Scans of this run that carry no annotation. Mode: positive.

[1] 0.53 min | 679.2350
82.0655 / 4
336.9925 / 4
337.1037 / 53
338.1232 / 7
349.0774 / 3
365.1375 / 100
366.1367 / 17
367.1335 / 4
480.5363 / 4
493.5298 / 5

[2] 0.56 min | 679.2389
329.1403 / 4
336.9940 / 4
337.1024 / 57
338.1096 / 10
365.0815 / 6
365.1377 / 100
366.1418 / 22
503.0185 / 4
591.5452 / 4
596.8899 / 4

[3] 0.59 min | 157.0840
97.0269 / 26
97.0665 / 8
100.0470 / 10
106.9955 / 9
115.9646 / 15
122.0183 / 10
126.0436 / 12
133.9755 / 17
134.0108 / 10
157.0853 / 100

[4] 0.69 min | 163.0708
90.9413 / 8
98.9557 / 5
105.0328 / 69
110.9773 / 7
129.0002 / 4
133.0547 / 6
145.0811 / 9
148.0941 / 6
152.0525 / 6
163.0744 / 100

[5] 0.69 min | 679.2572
337.1062 / 56
338.1114 / 14
355.0884 / 5
365.1364 / 100
366.1378 / 18
367.1353 / 4
369.1215 / 4
384.1479 / 5
496.8517 / 4
508.1339 / 5

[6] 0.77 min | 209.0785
105.0323 / 10
143.9976 / 16
146.0597 / 100
149.0585 / 39
156.0412 / 11
156.9723 / 11
178.0488 / 8
187.0778 / 8
199.1362 / 8
209.0767 / 88

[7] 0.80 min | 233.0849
105.0325 / 75
152.9860 / 37
165.0196 / 29
181.0491 / 45
192.0756 / 32
203.0090 / 32
209.0684 / 100
211.9371 / 25
215.0228 / 65
218.0735 / 26

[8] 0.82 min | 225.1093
77.0372 / 13
105.0302 / 8
135.0404 / 10
168.9923 / 8
178.1240 / 10
207.0298 / 14
211.2256 / 10
217.0842 / 7
218.9558 / 11
225.1127 / 100

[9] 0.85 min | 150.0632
84.9608 / 12
95.0886 / 7
96.0507 / 8
104.0089 / 7
105.0327 / 100
122.0159 / 7
127.0042 / 6
144.9780 / 8
150.0623 / 54

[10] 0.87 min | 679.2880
215.0255 / 4
337.1069 / 60
338.1065 / 9
339.1066 / 5
365.1371 / 100
366.1379 / 31
367.1357 / 6
395.0427 / 5
513.1137 / 5
524.2875 / 4

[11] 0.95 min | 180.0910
125.0935 / 13
143.1048 / 8
151.1215 / 13
152.0485 / 10
158.9624 / 10
162.0798 / 18
164.8984 / 11
165.0283 / 8
171.0864 / 100
180.0914 / 49

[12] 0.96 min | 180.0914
109.0411 / 9
118.0471 / 15
125.0960 / 21
127.0030 / 12
127.0487 / 13
135.0600 / 11
144.0628 / 9
151.0698 / 14
171.0866 / 79
180.0910 / 100

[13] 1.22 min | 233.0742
90.0386 / 6
173.0955 / 6
179.0016 / 8
185.0024 / 8
206.9721 / 6
209.0708 / 6
215.0177 / 14
218.0687 / 8
221.0748 / 7
233.0779 / 100

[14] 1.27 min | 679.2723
185.0500 / 5
337.1089 / 47
338.1094 / 15
365.1350 / 100
366.1374 / 23
367.1344 / 5
422.0201 / 4
461.6556 / 4
464.5154 / 4
473.0280 / 4

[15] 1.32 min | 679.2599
197.0146 / 4
251.0809 / 3
337.1063 / 50
338.1096 / 9
365.0867 / 8
365.1352 / 100
366.1390 / 18
367.1411 / 8
517.1535 / 4
548.8599 / 3

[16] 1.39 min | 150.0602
81.0692 / 6
105.0338 / 100
106.0370 / 11
122.0189 / 9
128.1145 / 12
132.0080 / 8
138.0422 / 10
150.0617 / 52

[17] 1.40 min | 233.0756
105.0329 / 14
160.9937 / 4
189.0567 / 3
191.0231 / 4
209.0652 / 8
215.0177 / 6
215.0474 / 3
218.0701 / 11
223.0688 / 4
233.0786 / 100

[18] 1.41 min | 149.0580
80.9876 / 2
82.0753 / 3
89.0572 / 2
98.9998 / 2
104.0555 / 2
105.0330 / 24
121.9708 / 2
122.0168 / 2
139.0220 / 2
149.0595 / 100

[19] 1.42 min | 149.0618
105.0325 / 36
106.9922 / 2
115.9803 / 4
116.0073 / 4
120.0808 / 3
149.0594 / 100

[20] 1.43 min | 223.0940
77.0379 / 3
105.0329 / 4
124.9307 / 4
166.9823 / 2
170.0636 / 3
179.0325 / 4
205.0847 / 10
207.1464 / 4
217.0655 / 2
223.0924 / 100

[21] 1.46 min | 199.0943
83.0839 / 7
84.9632 / 7
105.0334 / 11
119.0163 / 6
143.1066 / 8
168.9697 / 8
176.9599 / 7
181.0919 / 8
193.0018 / 7
199.0930 / 100

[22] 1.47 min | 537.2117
223.0936 / 10
225.1095 / 11
289.9853 / 4
337.1044 / 100
338.1050 / 19
339.1136 / 4
417.1010 / 5
439.0493 / 7
441.1650 / 4
498.4235 / 5

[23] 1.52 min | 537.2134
223.0953 / 12
225.1032 / 3
291.0836 / 2
295.9614 / 2
337.0524 / 4
337.1055 / 100
338.1076 / 19
339.1117 / 2
365.1245 / 3
374.6888 / 5

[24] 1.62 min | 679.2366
220.0858 / 6
337.1060 / 68
338.1096 / 6
339.1148 / 4
365.0941 / 11
365.1366 / 100
366.1391 / 21
421.0879 / 4
516.0203 / 4
580.0873 / 4

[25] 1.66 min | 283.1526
85.1024 / 10
125.0948 / 9
179.0036 / 10
197.0165 / 12
215.0225 / 17
216.0288 / 9
233.0469 / 12
240.9031 / 9
270.0625 / 11
283.1512 / 100

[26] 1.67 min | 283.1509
105.0335 / 22
124.9894 / 12
167.0214 / 13
207.0320 / 9
224.0712 / 10
224.1024 / 9
229.0834 / 12
241.0371 / 11
253.0433 / 10
283.1532 / 100

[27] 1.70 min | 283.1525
79.0548 / 10
89.0567 / 12
105.0340 / 20
139.1501 / 12
151.0778 / 12
207.1034 / 8
225.0520 / 8
256.0781 / 10
270.0655 / 28
283.1518 / 100

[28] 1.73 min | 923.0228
247.9344 / 19
321.9316 / 17
453.9482 / 13
563.9677 / 7
565.9606 / 18
677.9733 / 42
678.9814 / 8
789.9893 / 61
790.9969 / 8
923.0117 / 100

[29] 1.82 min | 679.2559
293.0689 / 3
332.0637 / 3
337.1029 / 63
337.1879 / 3
338.1062 / 17
365.1353 / 100
366.1374 / 13
367.1399 / 4
621.1149 / 3
634.5513 / 3

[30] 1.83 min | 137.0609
91.0545 / 8
95.0153 / 13
126.9720 / 5
137.0609 / 100

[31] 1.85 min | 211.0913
87.0438 / 9
95.0444 / 11
105.0315 / 33
107.0469 / 9
149.0585 / 100
150.0636 / 18
191.0415 / 9
193.0846 / 13
209.0881 / 10
211.0934 / 11

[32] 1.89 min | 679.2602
337.0201 / 6
337.1050 / 62
338.1099 / 11
361.2928 / 6
364.8834 / 6
365.1375 / 100
366.0730 / 5
366.1400 / 34
367.1381 / 7
468.5372 / 6

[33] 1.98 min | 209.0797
105.0328 / 15
108.0189 / 8
142.0469 / 7
149.0597 / 13
163.0358 / 8
165.0884 / 7
177.0548 / 7
179.0532 / 7
197.0101 / 7
209.0801 / 100

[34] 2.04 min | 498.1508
125.0570 / 10
133.0500 / 23
185.0810 / 100
197.0815 / 11
201.0094 / 8
209.0839 / 8
227.0911 / 16
281.1005 / 13
317.1192 / 8
498.1530 / 48

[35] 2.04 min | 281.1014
110.9762 / 28
153.0564 / 29
154.0651 / 25
158.9972 / 29
185.0806 / 89
223.0523 / 32
259.0640 / 63
263.0925 / 38
268.0700 / 100
277.0779 / 46

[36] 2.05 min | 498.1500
125.0593 / 9
133.0481 / 18
153.0549 / 24
154.0605 / 11
185.0807 / 100
186.0820 / 8
209.0789 / 9
227.0929 / 14
281.0978 / 14
498.1503 / 50

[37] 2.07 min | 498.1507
97.0293 / 9
153.0545 / 22
171.0583 / 7
185.0803 / 100
186.0853 / 16
209.0801 / 10
227.0909 / 20
299.1105 / 9
317.1204 / 13
498.1492 / 69

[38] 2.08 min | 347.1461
153.0556 / 25
181.0646 / 8
185.0812 / 100
186.0828 / 13
191.0878 / 8
211.0770 / 47
251.1098 / 8
275.1190 / 10
293.1202 / 10
311.1281 / 9

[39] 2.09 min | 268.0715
144.0625 / 41
163.0340 / 35
169.0868 / 57
173.9824 / 42
181.0917 / 42
186.9692 / 36
215.0269 / 100
217.0317 / 38
231.1091 / 32
233.1150 / 35

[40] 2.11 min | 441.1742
105.0374 / 9
156.0668 / 7
157.1588 / 10
204.0651 / 7
233.0822 / 15
251.0746 / 8
263.1370 / 8
365.9460 / 8
439.1714 / 11
441.1758 / 100

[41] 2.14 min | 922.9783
229.9257 / 17
247.9330 / 19
319.9344 / 11
321.9310 / 24
453.9469 / 20
545.9543 / 9
565.9611 / 30
675.9814 / 9
677.9741 / 55
789.9911 / 100

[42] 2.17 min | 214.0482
121.1051 / 10
125.0661 / 14
135.0804 / 10
139.0364 / 9
143.9944 / 9
160.0583 / 12
164.0783 / 10
195.0471 / 23
203.0694 / 11
214.0478 / 100

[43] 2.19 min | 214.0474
95.0826 / 6
98.0717 / 6
107.0400 / 6
143.0545 / 6
149.0945 / 7
151.0473 / 7
179.1072 / 7
201.9943 / 6
204.0814 / 15
214.0491 / 100

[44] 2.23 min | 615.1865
279.0675 / 4
283.1490 / 9
284.1181 / 6
299.1410 / 5
301.0761 / 10
337.1030 / 100
337.1622 / 5
338.1114 / 27
382.1416 / 5
409.1935 / 7

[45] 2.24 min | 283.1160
105.0346 / 5
179.0714 / 3
185.0138 / 3
209.1193 / 4
231.0744 / 3
235.1012 / 3
238.0541 / 3
265.1416 / 9
281.1382 / 15
283.1144 / 100

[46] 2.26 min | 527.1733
90.8811 / 8
149.0589 / 7
281.1401 / 6
329.0832 / 8
337.1015 / 13
338.1057 / 7
367.1118 / 5
383.1272 / 6
471.0893 / 6
527.1738 / 100

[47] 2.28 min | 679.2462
211.0940 / 4
283.1715 / 5
337.1049 / 66
338.1064 / 14
355.0483 / 4
365.1380 / 100
366.1400 / 24
367.1434 / 4
389.8676 / 6
490.9719 / 4

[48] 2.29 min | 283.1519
106.0201 / 2
179.0933 / 2
180.0581 / 2
234.0096 / 2
247.1197 / 2
247.1423 / 3
249.0762 / 2
265.1440 / 11
281.1396 / 3
283.1522 / 100

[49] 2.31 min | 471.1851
181.0507 / 13
233.0721 / 6
234.0828 / 11
255.0240 / 5
259.0774 / 5
299.1293 / 5
350.1270 / 5
441.1766 / 6
445.2846 / 5
471.1840 / 100

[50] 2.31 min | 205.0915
119.0866 / 11
131.0629 / 7
145.0183 / 9
148.0574 / 8
149.0555 / 9
161.0477 / 10
168.9965 / 10
183.0764 / 20
185.0390 / 10
205.0924 / 100

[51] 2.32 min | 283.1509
99.1189 / 2
109.0642 / 2
118.0681 / 2
164.0808 / 2
236.1033 / 3
265.1423 / 19
266.1487 / 3
281.0479 / 2
281.1372 / 15
283.1518 / 100

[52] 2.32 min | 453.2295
137.8989 / 6
203.0409 / 5
216.1196 / 4
241.0748 / 5
250.1397 / 4
331.1331 / 5
435.2176 / 33
436.2081 / 5
450.9218 / 4
453.2278 / 100

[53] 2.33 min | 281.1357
139.0688 / 3
148.1136 / 3
192.0843 / 3
204.0466 / 6
237.1117 / 4
247.1404 / 4
251.1266 / 3
265.1427 / 22
279.1217 / 3
281.1353 / 100

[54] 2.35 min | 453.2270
111.8924 / 9
171.0418 / 11
181.0497 / 9
271.2157 / 15
292.1183 / 11
435.2210 / 28
435.2583 / 10
451.1115 / 10
451.2151 / 29
453.2308 / 100

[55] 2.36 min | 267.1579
93.0753 / 10
97.0644 / 10
140.9896 / 13
171.0797 / 17
197.0103 / 9
207.0588 / 10
241.0632 / 12
249.1173 / 10
265.1091 / 12
267.1544 / 100

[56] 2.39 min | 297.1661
121.1023 / 8
124.0265 / 8
149.0905 / 8
169.0537 / 9
208.0676 / 9
228.0216 / 10
278.9857 / 8
295.1200 / 13
295.1548 / 13
297.1666 / 100

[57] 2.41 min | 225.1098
97.0631 / 10
111.0852 / 8
123.0786 / 10
135.0784 / 7
139.0757 / 10
171.0668 / 13
179.1079 / 7
207.1317 / 9
207.1562 / 9
225.1118 / 100

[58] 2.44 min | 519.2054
103.0362 / 22
127.0349 / 38
145.0491 / 43
163.0618 / 48
167.0702 / 26
195.1063 / 21
207.1062 / 17
213.1107 / 100
303.1248 / 24
309.1219 / 15

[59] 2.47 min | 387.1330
175.0781 / 7
195.0358 / 20
209.1539 / 7
213.0419 / 27
231.0545 / 77
232.0609 / 7
249.0658 / 83
251.0677 / 6
385.2204 / 6
387.1334 / 100

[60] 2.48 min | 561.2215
195.0315 / 5
213.0441 / 19
231.0548 / 34
232.0574 / 4
249.0658 / 30
267.0712 / 3
387.1318 / 100
388.1395 / 22
405.1424 / 4
527.1574 / 4

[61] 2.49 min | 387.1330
99.0443 / 9
193.0461 / 11
195.0326 / 9
209.1545 / 34
213.0439 / 34
231.0531 / 85
249.0655 / 100
251.0749 / 10
385.2225 / 13
387.1320 / 73

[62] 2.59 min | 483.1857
103.0372 / 13
157.0568 / 11
205.0836 / 19
207.1023 / 24
219.0968 / 18
259.0767 / 10
285.1087 / 13
321.1357 / 11
481.1922 / 10
481.2647 / 100

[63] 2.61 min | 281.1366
107.0834 / 2
139.0376 / 4
165.0888 / 5
167.0781 / 3
188.1128 / 3
216.0724 / 2
251.1235 / 3
264.1238 / 2
279.0962 / 2
281.1360 / 100

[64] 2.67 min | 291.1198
98.9755 / 12
114.9703 / 11
119.0868 / 14
215.0228 / 12
227.2084 / 15
229.1237 / 13
253.1487 / 13
273.1566 / 12
279.0719 / 16
291.1224 / 100

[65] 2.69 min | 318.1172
149.0609 / 100
150.0648 / 90
167.0721 / 35
188.0806 / 18
239.0784 / 29
249.1147 / 35
271.0536 / 21
305.1014 / 79
306.1039 / 38
314.1075 / 61

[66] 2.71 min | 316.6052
105.0324 / 6
149.0595 / 100
150.0639 / 13
151.0395 / 3
187.0815 / 3
189.0084 / 3
239.0784 / 3
249.1161 / 6
305.1016 / 14
314.1039 / 7

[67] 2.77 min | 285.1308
125.0632 / 15
191.0876 / 9
209.0518 / 8
211.0887 / 11
239.0880 / 9
249.1485 / 9
257.8396 / 14
267.1627 / 10
268.1315 / 12
285.1311 / 100

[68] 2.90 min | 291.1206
138.0272 / 6
157.1200 / 6
174.0068 / 5
175.1116 / 7
185.0258 / 8
215.1305 / 11
229.2164 / 5
245.0560 / 5
269.0775 / 7
291.1204 / 100

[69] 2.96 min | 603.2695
209.0492 / 5
227.0596 / 18
245.0700 / 34
246.0745 / 3
263.0811 / 38
264.0856 / 4
415.1640 / 100
416.1674 / 19
417.1705 / 3
433.1751 / 5

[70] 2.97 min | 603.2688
181.0512 / 5
209.0493 / 4
227.0579 / 14
245.0702 / 26
263.0822 / 38
264.0856 / 6
337.1028 / 3
415.1631 / 100
416.1670 / 24
433.1749 / 5

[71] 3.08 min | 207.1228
105.0326 / 20
148.0876 / 35
165.0951 / 16
165.1139 / 36
166.0986 / 20
185.1002 / 11
189.0903 / 10
194.0901 / 16
197.0157 / 17
207.1217 / 100

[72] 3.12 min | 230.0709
105.0331 / 68
106.0372 / 10
149.0608 / 16
150.0627 / 15
163.0272 / 7
179.0009 / 18
181.0383 / 7
197.0125 / 29
215.0244 / 36
230.0702 / 100

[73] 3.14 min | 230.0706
105.0330 / 54
106.0361 / 9
149.0599 / 18
163.0283 / 8
179.0013 / 8
181.0383 / 8
197.0148 / 22
215.0235 / 35
225.0637 / 7
230.0701 / 100

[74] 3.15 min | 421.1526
85.9306 / 9
105.0337 / 9
149.0611 / 18
157.1243 / 9
159.9499 / 9
229.0779 / 30
247.0854 / 77
419.1978 / 10
419.2400 / 17
421.1531 / 100

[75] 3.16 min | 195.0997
105.0320 / 6
135.0458 / 21
139.0393 / 8
141.0738 / 8
149.1369 / 8
152.0724 / 6
170.9759 / 8
177.0914 / 8
179.1051 / 6
195.0993 / 100

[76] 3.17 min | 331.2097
105.0341 / 7
149.0614 / 76
150.0641 / 6
191.1129 / 4
225.1076 / 6
227.1589 / 4
293.1726 / 4
329.1678 / 4
329.1984 / 7
331.2104 / 100

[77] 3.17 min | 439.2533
89.0573 / 14
133.0879 / 38
144.0770 / 15
178.1225 / 12
188.1071 / 15
210.1152 / 16
232.1052 / 12
233.0788 / 100
283.0284 / 12
437.2543 / 45

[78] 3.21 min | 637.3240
285.1551 / 5
323.1802 / 8
337.1018 / 5
343.1631 / 37
344.1702 / 60
345.1753 / 14
365.1390 / 7
469.2613 / 7
512.2394 / 7
637.3226 / 100

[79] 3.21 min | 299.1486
105.0339 / 16
139.0562 / 10
166.0396 / 11
195.1039 / 10
205.0924 / 10
228.0796 / 9
241.1053 / 12
247.0849 / 11
284.1514 / 9
299.1482 / 100

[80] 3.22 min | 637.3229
271.1476 / 16
285.1597 / 9
321.1635 / 17
337.1022 / 13
343.1637 / 51
344.1727 / 70
345.1768 / 16
367.2137 / 9
512.2426 / 9
637.3267 / 100

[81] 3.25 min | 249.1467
105.0341 / 6
175.1093 / 6
191.0704 / 8
195.0569 / 6
207.1058 / 10
213.1246 / 7
232.0654 / 6
235.9499 / 6
236.1236 / 7
249.1455 / 100

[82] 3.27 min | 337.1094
149.0611 / 1
179.0721 / 1
181.0862 / 1
215.0190 / 2
231.1109 / 1
289.0352 / 1
304.1344 / 1
335.1453 / 2
335.1832 / 19
337.1052 / 100

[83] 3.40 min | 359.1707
105.0330 / 17
161.0630 / 10
163.0485 / 10
163.0744 / 100
230.1436 / 8
262.8879 / 7
263.0737 / 10
273.0293 / 8
311.1328 / 8
357.1684 / 8

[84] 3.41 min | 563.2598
89.0616 / 8
124.0804 / 5
133.0841 / 6
177.1133 / 5
249.1460 / 19
337.1058 / 100
338.0847 / 9
338.1087 / 13
560.3257 / 5
561.2344 / 5

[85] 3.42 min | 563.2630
89.0595 / 6
236.9738 / 7
249.1433 / 25
287.0712 / 6
337.1050 / 100
338.1104 / 24
339.1164 / 7
375.0852 / 6
502.9127 / 8
561.3123 / 7

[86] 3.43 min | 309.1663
123.0782 / 10
159.0797 / 10
206.0878 / 17
217.0767 / 11
263.0823 / 64
267.0550 / 11
281.0915 / 10
307.1576 / 11
307.1883 / 16
309.1675 / 100

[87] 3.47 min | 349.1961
166.0608 / 5
193.1003 / 5
263.1661 / 6
295.1959 / 7
296.1512 / 6
320.1228 / 5
333.1971 / 8
339.1959 / 5
347.1758 / 10
349.1988 / 100

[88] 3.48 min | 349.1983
207.1002 / 12
242.1093 / 8
274.0403 / 11
313.1640 / 11
318.1178 / 8
329.6811 / 8
333.1791 / 12
347.1378 / 9
347.1808 / 9
349.1985 / 100

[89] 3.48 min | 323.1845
105.0326 / 6
123.0415 / 14
151.1147 / 7
198.1245 / 7
201.0504 / 7
225.0933 / 6
299.0677 / 6
305.1520 / 8
321.1664 / 14
323.1824 / 100

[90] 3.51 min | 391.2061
107.0882 / 14
205.0955 / 12
244.0368 / 11
325.2394 / 10
326.1638 / 9
356.3237 / 9
371.8958 / 10
374.2014 / 12
389.2493 / 21
391.2082 / 100

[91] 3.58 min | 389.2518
101.0598 / 4
125.0949 / 5
131.0491 / 5
137.0604 / 5
145.1030 / 6
280.1099 / 4
319.1028 / 5
351.1371 / 4
370.2507 / 4
389.2516 / 100

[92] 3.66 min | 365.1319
116.0684 / 3
209.0169 / 2
281.1267 / 3
294.1228 / 3
305.1855 / 3
324.1994 / 2
350.1810 / 3
363.1781 / 7
363.2129 / 8
365.1349 / 100

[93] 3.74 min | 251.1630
93.0686 / 6
99.0428 / 5
115.9971 / 6
171.1005 / 8
193.1569 / 9
201.0666 / 6
204.0468 / 6
213.9518 / 7
233.1870 / 6
251.1636 / 100

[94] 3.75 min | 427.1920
156.1020 / 7
193.0471 / 6
245.1127 / 6
249.0613 / 6
253.0648 / 7
336.1962 / 6
401.1974 / 5
425.2152 / 27
425.2524 / 18
427.1957 / 100

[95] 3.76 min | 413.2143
95.0533 / 11
141.0576 / 13
209.1552 / 11
233.0874 / 12
245.0646 / 19
271.1490 / 15
395.2451 / 12
411.1573 / 25
411.2342 / 20
413.2102 / 100

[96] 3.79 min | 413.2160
185.0919 / 5
247.1330 / 6
247.1753 / 6
257.0737 / 5
265.1863 / 5
394.1064 / 6
395.2446 / 5
411.1611 / 5
411.1987 / 14
413.2119 / 100

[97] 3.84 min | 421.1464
105.0338 / 7
107.0873 / 6
149.0277 / 6
167.1059 / 4
333.1648 / 5
335.1869 / 5
351.2737 / 6
392.2248 / 5
419.2420 / 32
421.1470 / 100

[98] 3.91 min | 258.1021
99.0883 / 37
105.0324 / 72
147.0671 / 27
163.0767 / 80
164.0805 / 69
171.1015 / 44
185.0610 / 39
215.0212 / 42
239.1758 / 31
258.1034 / 100

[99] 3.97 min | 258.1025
105.0323 / 25
163.0736 / 16
164.0798 / 17
179.0012 / 16
197.0128 / 34
197.0845 / 21
206.0893 / 15
209.0652 / 8
215.0232 / 48
258.1025 / 100

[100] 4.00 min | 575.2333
261.1096 / 56
262.1111 / 7
335.1770 / 3
337.0662 / 4
337.1059 / 100
338.1093 / 17
365.1410 / 2

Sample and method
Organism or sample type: Homo sapiens
Instrument: maXis
Run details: material: feces
Title: Danone fermentation study
Tags: fecal, fermentation, fermented foods
